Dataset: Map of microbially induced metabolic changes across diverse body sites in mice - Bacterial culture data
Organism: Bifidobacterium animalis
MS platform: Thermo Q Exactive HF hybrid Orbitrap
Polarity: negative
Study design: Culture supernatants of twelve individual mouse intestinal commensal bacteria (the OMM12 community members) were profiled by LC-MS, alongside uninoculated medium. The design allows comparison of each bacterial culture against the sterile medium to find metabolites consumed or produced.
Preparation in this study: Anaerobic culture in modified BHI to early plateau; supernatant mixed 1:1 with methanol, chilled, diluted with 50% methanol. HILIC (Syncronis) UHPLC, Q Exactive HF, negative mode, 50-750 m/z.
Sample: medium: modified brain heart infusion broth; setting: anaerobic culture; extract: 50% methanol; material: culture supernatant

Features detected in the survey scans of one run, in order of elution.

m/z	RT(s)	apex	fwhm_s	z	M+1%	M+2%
128.959	56	4.0e4	11	-	-	-
197.045	56	3.5e4	4	-	-	-
309.144	56	2.2e4	6	-	-	-
193.814	56	2.0e4	8	-	-	-
185.962	56	1.8e4	5	-	-	-
283.074	56	1.4e4	3	-	-	-
163.060	56	1.1e4	11	-	-	-
126.019	56	1.1e4	9	-	-	-
190.927	57	8.6e4	11	1	4	5
131.034	57	8.4e4	4	-	-	-
163.039	57	6.3e4	6	1	6	-
233.048	57	5.1e4	5	1	8	-
201.801	57	4.1e4	9	-	-	-
297.732	57	3.6e4	6	1	12	41
318.206	57	2.8e4	4	1	15	-
137.035	57	2.8e4	19	-	-	-
295.734	57	2.5e4	6	1	13	-
172.079	57	1.4e4	5	-	-	-
102.948	57	1.1e4	11	-	-	-
182.988	58	1.8e4	8	-	-	-
253.792	59	3.3e4	5	-	-	-
137.024	59	2.3e4	7	-	-	-
124.040	59	2.2e4	6	-	-	-
330.103	59	2.1e4	16	-	-	-
243.898	59	1.8e4	5	-	-	-
255.790	59	1.7e4	7	-	-	-
155.011	59	1.6e4	5	-	-	-
255.821	59	1.3e4	13	-	-	-
236.816	59	5.3e4	8	-	-	-
153.868	59	5.1e4	8	-	-	-
253.049	59	4.6e4	12	1	16	-
235.819	59	4.2e4	8	-	-	-
155.865	59	3.3e4	8	-	-	-
100.914	59	2.9e4	5	-	-	-
194.905	59	2.3e4	11	-	-	-
201.956	59	2.3e4	7	-	-	-
119.034	59	2.2e4	5	-	-	-
163.897	59	1.8e4	33	-	-	-
232.824	59	1.7e4	8	-	-	-
144.890	59	1.4e4	17	-	-	-
257.818	59	1.4e4	11	-	-	-
110.998	59	1.3e4	4	-	-	-
197.021	59	1.2e4	10	-	-	-
71.013	59	1.1e4	7	-	-	-
157.011	62	5.2e4	8	1	5	-
118.004	62	5.2e4	6	-	-	-
203.001	62	4.1e4	8	1	8	-
59.013	62	3.4e4	5	-	-	-
189.949	62	1.8e4	5	-	-	-
356.860	62	1.1e4	6	-	-	-
155.873	63	4.5e4	11	-	-	-
224.802	63	3.6e4	13	-	-	-
136.862	63	2.6e4	14	-	-	-
157.871	63	1.8e4	7	-	-	-
172.946	63	1.7e4	9	-	-	-
143.951	63	1.6e4	7	-	-	-
247.808	63	1.2e4	14	-	-	-
132.867	64	1.0e5	17	-	-	-
188.985	64	6.7e4	7	1	7	5
134.864	64	6.1e4	13	-	-	-
134.865	64	4.3e4	14	-	-	-
171.831	64	2.3e4	30	-	-	-
359.032	64	1.8e4	6	1	15	-
259.107	64	1.3e4	7	-	-	-
179.055	65	1.0e5	8	1	6	-
115.039	65	3.3e4	9	-	-	-
146.927	65	2.2e4	8	-	-	-
97.029	65	1.5e4	8	-	-	-
94.004	66	6.8e4	11	-	-	-
215.972	66	1.8e4	8	-	-	-
290.175	66	1.3e4	13	1	25	-
226.801	66	1.1e4	16	-	-	-
142.087	67	5.5e4	8	1	6	-
428.184	67	2.7e4	14	1	22	-
186.113	67	2.7e4	9	1	9	-
73.029	67	2.5e4	8	-	-	-
112.016	67	1.7e4	11	-	-	-
110.998	67	1.6e4	8	-	-	-
111.041	67	1.3e4	11	-	-	-
100.926	68	2.4e4	11	-	-	-
90.009	69	5.3e4	4	-	-	-
83.025	69	2.4e4	7	-	-	-
133.050	69	1.7e4	10	-	-	-
84.009	69	2.7e4	10	-	-	-
102.985	70	3.8e4	5	-	-	-
115.897	70	2.0e4	13	-	-	-
100.926	71	2.2e4	3	-	-	-
440.968	71	1.7e4	8	1	18	-
151.947	71	1.7e4	18	-	-	-
100.926	72	2.2e4	7	-	-	-
207.050	73	1.1e5	15	1	7	9
143.034	73	2.1e4	7	-	-	-
276.123	73	1.7e4	6	1	14	-
131.034	74	6.3e4	11	1	5	-
146.927	74	2.1e4	9	-	-	-
269.044	75	2.6e4	6	1	15	-
262.143	76	2.6e4	8	1	17	-
84.009	77	3.0e4	4	-	-	-
100.926	77	2.4e4	17	-	-	-
100.914	77	2.1e4	5	-	-	-
186.022	78	4.9e4	3	-	-	-
313.835	78	4.2e4	33	1	10	-
90.009	78	2.8e4	9	-	-	-
212.038	78	1.5e4	8	-	-	-
244.920	78	1.4e4	6	-	-	-
111.008	78	1.5e4	5	-	-	-
144.996	78	1.2e4	8	-	-	-
111.045	79	1.3e4	8	-	-	-
186.022	81	9.0e4	5	1	8	4
241.107	81	1.5e4	19	1	19	-
108.045	81	1.5e4	8	-	-	-
142.032	81	7.6e4	7	1	5	5
142.087	82	5.1e4	7	1	6	-
187.080	82	1.3e4	7	-	-	-
141.019	83	2.1e4	30	-	-	-
100.914	83	1.8e4	13	-	-	-
84.009	84	3.6e4	6	-	-	-
129.055	84	1.3e4	15	-	-	-
328.808	84	4.3e4	36	-	-	-
212.936	84	1.5e4	22	-	-	-
344.123	85	2.7e4	9	-	-	-
310.840	85	1.9e4	30	1	14	-
125.060	85	1.3e4	7	-	-	-
95.025	87	2.1e4	27	-	-	-
172.061	87	2.1e4	8	-	-	-
218.084	87	1.9e4	11	-	-	-
202.907	87	1.8e4	22	-	-	-
114.055	87	6.9e4	8	1	5	-
287.087	87	6.5e4	19	-	-	-
241.082	87	2.8e4	18	1	12	-
281.123	88	2.5e4	17	-	-	-
184.006	88	1.2e4	6	-	-	-
100.952	89	2.4e4	24	-	-	-
305.113	89	1.4e4	20	-	-	-
259.107	90	3.1e4	19	1	16	-
218.048	90	4.4e4	8	1	10	-
115.897	90	2.1e4	7	-	-	-
234.112	91	4.0e4	10	1	13	-
154.050	91	3.4e4	11	-	-	-
238.107	91	2.6e4	14	1	13	-
146.927	91	2.2e4	8	-	-	-
297.133	92	9.5e4	20	-	-	-
253.049	92	2.1e4	8	1	18	-
221.044	93	1.4e4	11	1	14	-
130.050	93	1.3e4	15	-	-	-
84.990	93	1.2e4	15	-	-	-
244.849	94	1.2e4	13	-	-	-
115.897	94	2.4e4	18	-	-	-
306.093	95	3.8e4	22	-	-	-
204.040	95	2.6e4	8	-	-	-
75.008	95	1.2e4	6	-	-	-
234.076	96	3.8e4	8	1	12	-
333.109	96	3.5e4	27	-	-	-
117.924	96	3.4e4	17	-	-	-
382.149	96	2.6e4	15	1	22	-
146.927	96	2.2e4	9	-	-	-
100.926	96	2.1e4	3	-	-	-
382.196	96	1.7e4	13	1	26	-
257.113	96	1.5e4	11	1	17	-
298.136	96	1.4e4	20	-	-	-
246.846	96	1.1e4	17	-	-	-
257.149	97	1.4e4	15	-	-	-
100.926	97	2.0e4	3	-	-	-
173.962	97	1.7e4	11	-	-	-
237.978	98	3.9e4	5	-	-	-
100.952	98	2.9e4	9	-	-	-
468.131	98	2.3e4	5	1	30	-
130.087	98	1.4e4	10	-	-	-
131.034	99	8.4e4	15	1	5	-
269.916	99	1.9e4	5	-	-	-
117.918	100	1.1e5	56	1	3	-
184.097	100	8.3e4	8	1	9	-
83.025	100	5.5e4	31	-	-	-
241.118	100	9.4e4	16	1	12	-
273.071	100	7.3e4	17	1	11	-
227.066	100	4.3e4	18	1	9	-
202.107	100	2.8e4	10	1	14	-
100.952	100	2.8e4	5	-	-	-
115.897	100	2.5e4	13	-	-	-
144.891	100	1.3e4	17	-	-	-
312.082	100	1.1e4	18	-	-	-
184.060	101	4.4e4	8	-	-	-
93.009	101	3.3e4	22	-	-	-
101.006	101	2.8e4	6	-	-	-
470.147	101	1.9e4	6	1	21	-
332.847	101	1.3e4	6	-	-	-
83.025	102	4.4e4	7	-	-	-
271.931	102	3.8e4	7	1	7	-
100.914	102	2.9e4	18	-	-	-
334.844	102	1.1e4	6	-	-	-
263.043	103	1.4e4	17	-	-	-
116.995	103	4.5e4	3	-	-	-
117.042	103	3.2e4	3	-	-	-
268.025	103	1.8e4	6	-	-	-
116.035	106	1.1e5	6	-	-	-
105.989	106	9.7e4	18	-	-	-
117.918	106	8.1e4	3	-	-	-
100.952	106	3.0e4	3	1	10	-
167.836	106	7.8e4	6	-	-	-
98.024	106	2.2e4	11	-	-	-
215.037	107	2.2e4	29	-	-	-
174.977	107	1.5e4	17	-	-	-
279.856	108	5.2e4	13	-	-	-
185.006	108	4.6e4	19	-	-	-
100.952	108	3.5e4	11	-	-	-
171.830	108	2.1e4	16	-	-	-
146.927	108	2.0e4	9	-	-	-
100.938	108	2.0e4	4	-	-	-
100.926	108	1.8e4	4	-	-	-
145.926	108	1.7e4	3	-	-	-
100.939	108	1.3e4	3	-	-	-
241.883	108	1.2e4	13	-	-	-
115.926	108	1.2e4	3	-	-	-
178.940	108	1.1e4	19	-	-	-
115.926	108	1.1e4	5	-	-	-
100.939	108	1.1e4	4	-	-	-
384.855	108	1.1e4	16	-	-	-
117.008	108	1.8e4	8	-	-	-
345.092	109	1.9e4	12	1	16	-
100.925	109	1.5e4	6	-	-	-
100.914	110	2.6e4	8	-	-	-
169.833	110	7.8e4	16	-	-	-
235.917	110	7.1e4	12	1	5	-
199.941	110	6.3e4	9	-	-	-
277.859	110	5.4e4	13	-	-	-
169.834	110	3.5e4	10	-	-	-
227.012	110	3.3e4	8	-	-	-
296.966	110	2.0e4	11	-	-	-
281.853	110	1.7e4	14	-	-	-
115.944	110	1.4e4	3	-	-	-
317.967	110	1.4e4	11	-	-	-
288.964	110	1.2e4	12	-	-	-
134.864	111	5.0e4	17	-	-	-
273.000	111	4.8e4	13	1	9	9
134.865	111	3.7e4	17	-	-	-
257.946	111	1.5e4	14	-	-	-
144.891	111	1.1e4	6	-	-	-
217.943	112	7.4e4	12	1	13	-
284.930	112	4.0e4	18	1	12	-
171.831	112	3.1e4	14	-	-	-
100.914	112	2.9e4	12	-	-	-
136.862	112	2.4e4	15	-	-	-
96.960	112	1.1e4	22	-	-	-
132.867	113	9.6e4	11	-	-	-
214.949	113	3.1e4	12	-	-	-
237.914	113	2.6e4	11	-	-	-
117.010	113	1.4e4	3	-	-	-
199.941	114	6.1e4	6	1	6	-
100.040	114	2.1e4	9	-	-	-
117.029	114	1.2e4	6	-	-	-
144.955	114	1.1e4	7	-	-	-
226.071	115	7.2e4	9	1	11	-
153.868	115	6.5e4	20	-	-	-
155.865	115	3.9e4	22	-	-	-
144.029	115	3.8e4	9	-	-	-
133.050	115	2.4e4	15	-	-	-
146.927	115	1.9e4	9	-	-	-
224.016	115	1.6e4	23	-	-	-
139.001	116	5.0e4	20	-	-	-
84.009	117	8.5e4	11	-	-	-
116.996	117	1.5e4	15	-	-	-
85.999	118	1.2e4	7	-	-	-
527.248	118	3.0e4	23	1	31	-
177.040	120	1.1e4	11	-	-	-
144.066	121	6.9e4	17	1	6	-
75.008	121	3.0e4	9	-	-	-
83.025	122	5.4e4	10	-	-	-
146.927	124	1.6e4	10	-	-	-
251.920	124	1.2e4	11	-	-	-
253.792	124	1.3e4	17	-	-	-
310.840	124	1.1e4	21	-	-	-
212.055	125	3.0e4	3	-	-	-
100.926	125	1.8e4	10	-	-	-
115.897	125	1.8e4	16	-	-	-
202.907	125	1.6e4	16	-	-	-
227.103	126	4.2e4	14	1	9	-
230.102	126	2.7e4	11	1	13	-
209.066	126	1.8e4	47	-	-	-
149.045	126	1.6e4	17	-	-	-
187.071	126	1.3e4	8	-	-	-
173.925	127	2.9e4	21	-	-	-
195.050	127	2.8e4	16	-	-	-
117.918	128	7.0e4	11	-	-	-
212.055	128	4.6e4	7	-	-	-
309.105	128	1.8e4	23	-	-	-
211.071	128	1.3e4	13	-	-	-
226.118	131	8.0e4	24	-	-	-
192.066	132	3.9e4	9	1	12	-
190.050	132	2.5e4	9	1	15	-
357.165	132	1.3e4	20	-	-	-
119.059	134	1.1e4	6	-	-	-
100.914	136	2.1e4	8	-	-	-
119.011	136	1.1e4	6	-	-	-
117.918	137	7.8e4	11	-	-	-
261.058	137	2.8e4	14	-	-	-
239.076	137	2.8e4	11	-	-	-
204.050	137	1.8e4	20	-	-	-
275.102	137	1.1e4	21	-	-	-
187.021	137	6.6e4	23	-	-	-
101.024	137	3.4e4	17	-	-	-
115.897	137	2.0e4	7	-	-	-
169.834	138	2.0e4	18	-	-	-
167.836	139	5.3e4	19	-	-	-
115.943	139	1.8e4	14	-	-	-
119.058	139	1.7e4	12	-	-	-
451.181	140	7.8e4	11	1	25	-
467.212	140	7.4e4	12	1	20	-
169.833	140	5.0e4	20	-	-	-
345.128	140	4.3e4	12	1	17	-
293.074	140	4.0e4	20	-	-	-
361.160	140	3.3e4	12	1	17	-
325.012	140	2.9e4	13	1	11	-
121.039	140	2.4e4	14	-	-	-
367.110	140	2.3e4	14	1	18	-
326.134	140	2.0e4	22	-	-	-
171.040	140	1.7e4	16	-	-	-
473.163	140	1.7e4	11	1	24	-
452.213	140	1.6e4	14	1	27	-
100.926	140	1.4e4	3	-	-	-
341.043	140	1.3e4	17	-	-	-
219.959	140	1.1e4	15	-	-	-
201.956	140	3.3e4	24	-	-	-
259.074	140	2.5e4	17	-	-	-
100.914	140	2.1e4	8	-	-	-
310.103	140	1.7e4	17	1	24	-
489.194	140	1.6e4	11	1	28	-
332.085	140	1.6e4	20	-	-	-
226.084	140	1.5e4	18	-	-	-
171.830	140	1.3e4	19	-	-	-
348.116	140	1.1e4	23	-	-	-
483.244	141	2.0e4	14	-	-	-
181.097	141	1.2e4	17	-	-	-
141.019	142	2.1e4	9	-	-	-
115.897	142	1.8e4	16	-	-	-
165.018	143	1.7e4	9	-	-	-
301.139	143	1.1e4	27	-	-	-
100.926	144	1.3e4	5	-	-	-
117.055	145	2.4e4	11	-	-	-
100.952	145	1.7e4	20	-	-	-
100.926	147	1.1e4	4	-	-	-
115.944	149	1.5e4	21	-	-	-
343.149	149	6.6e4	16	1	20	-
100.914	153	1.7e4	7	-	-	-
206.081	154	7.5e4	14	1	12	-
100.926	154	1.7e4	13	-	-	-
191.057	155	2.0e4	4	-	-	-
202.107	156	7.6e4	15	1	10	-
117.055	159	5.4e4	14	-	-	-
146.927	159	1.5e4	8	-	-	-
100.926	159	1.3e4	4	-	-	-
88.040	161	7.1e4	14	-	-	-
117.019	162	6.3e4	7	-	-	-
131.054	162	1.5e4	13	-	-	-
192.066	162	9.2e4	19	1	10	-
213.993	162	1.2e4	38	-	-	-
275.069	162	1.1e4	11	-	-	-
229.118	164	1.3e4	17	-	-	-
190.017	165	9.6e4	5	1	6	-
100.914	165	1.7e4	24	-	-	-
100.926	165	1.7e4	7	-	-	-
115.897	165	1.6e4	38	-	-	-
112.040	165	2.8e4	13	-	-	-
190.017	167	1.1e5	6	1	5	5
100.926	167	1.5e4	4	-	-	-
260.103	168	1.6e4	27	1	17	-
83.025	169	6.1e4	55	-	-	-
100.926	170	1.6e4	4	-	-	-
146.927	171	1.4e4	11	-	-	-
196.060	171	1.1e4	22	-	-	-
197.056	171	1.0e5	17	1	9	-
198.022	171	2.4e4	4	1	9	-
221.949	171	2.1e4	16	-	-	-
313.048	171	1.6e4	14	-	-	-
244.027	171	1.4e4	5	-	-	-
212.936	171	1.3e4	42	-	-	-
202.907	172	2.3e4	33	-	-	-
190.011	173	1.2e4	15	-	-	-
117.019	174	4.5e4	4	-	-	-
153.868	174	3.6e4	33	-	-	-
216.087	174	2.6e4	14	-	-	-
155.865	174	2.1e4	32	-	-	-
198.022	175	2.7e4	5	-	-	-
161.045	175	2.7e4	16	-	-	-
184.043	175	1.3e4	14	-	-	-
157.871	176	1.1e4	8	-	-	-
155.873	177	2.9e4	24	-	-	-
251.947	177	2.0e4	30	-	-	-
295.128	177	1.1e4	17	-	-	-
253.793	179	1.1e4	37	-	-	-
247.808	179	1.1e4	33	-	-	-
188.092	180	3.1e4	26	-	-	-
57.975	180	1.6e4	45	-	-	-
146.927	181	1.3e4	8	-	-	-
182.045	182	1.4e4	17	-	-	-
188.055	183	5.5e4	19	-	-	-
118.004	183	1.7e4	86	-	-	-
100.926	183	1.2e4	4	-	-	-
240.134	184	1.5e4	17	-	-	-
244.075	186	4.9e4	23	-	-	-
309.108	187	1.3e4	5	-	-	-
